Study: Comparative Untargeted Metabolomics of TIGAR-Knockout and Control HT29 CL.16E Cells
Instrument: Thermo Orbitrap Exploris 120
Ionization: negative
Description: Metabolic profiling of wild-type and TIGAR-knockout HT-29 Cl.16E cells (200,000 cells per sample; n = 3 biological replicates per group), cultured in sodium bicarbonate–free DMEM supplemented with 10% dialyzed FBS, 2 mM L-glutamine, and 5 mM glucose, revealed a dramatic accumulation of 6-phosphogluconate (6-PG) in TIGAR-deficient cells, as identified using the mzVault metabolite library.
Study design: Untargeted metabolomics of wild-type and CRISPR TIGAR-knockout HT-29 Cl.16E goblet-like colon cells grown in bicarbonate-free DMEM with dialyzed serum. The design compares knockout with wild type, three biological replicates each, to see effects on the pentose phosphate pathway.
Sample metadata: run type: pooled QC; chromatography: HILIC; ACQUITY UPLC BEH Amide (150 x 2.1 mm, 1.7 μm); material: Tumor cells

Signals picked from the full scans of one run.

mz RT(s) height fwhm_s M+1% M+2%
208.0649 86 2.0e6 5 9 -
838.0062 86 8.8e5 3 48 66
142.9729 86 6.1e5 5 - -
136.8632 86 4.5e5 2 - -
72.9431 86 4.5e5 4 - -
695.9984 86 4.5e5 3 - -
836.0093 87 7.6e5 4 50 -
70.9461 87 6.2e5 5 - -
248.0801 87 4.2e5 7 - -
826.5531 87 6.5e5 4 68 -
371.1041 87 6.2e5 11 - -
135.8948 87 6.0e5 29 - -
94.9251 88 1.8e6 98 - -
497.1674 88 5.3e5 4 28 -
694.6672 88 4.7e5 3 - -
140.9863 88 4.6e5 12 - -
285.1261 88 4.5e5 4 - -
98.9668 88 1.0e6 64 - -
375.1435 88 6.7e5 92 - -
348.1139 88 5.2e5 44 - -
844.5416 88 5.0e5 4 - -
193.9791 88 4.4e5 5 - -
842.5492 88 1.6e6 12 - -
868.5637 88 5.3e5 4 55 -
92.9280 89 2.6e6 97 - -
346.1168 89 1.4e6 89 - -
333.1111 89 1.1e6 8 - -
134.8947 89 4.6e6 8 - -
96.9698 89 2.0e6 3 - -
840.5317 89 1.6e6 14 52 -
211.0280 89 6.2e5 6 - -
136.8632 89 4.4e5 3 - -
136.8917 90 1.4e6 27 - -
843.5519 90 9.0e5 12 58 -
349.0508 90 1.7e6 4 20 65
348.1324 90 6.4e5 93 - -
122.9758 91 4.6e6 10 3 -
114.9363 91 1.8e6 4 - -
573.4940 91 8.9e5 30 - -
304.1070 91 8.6e5 87 - -
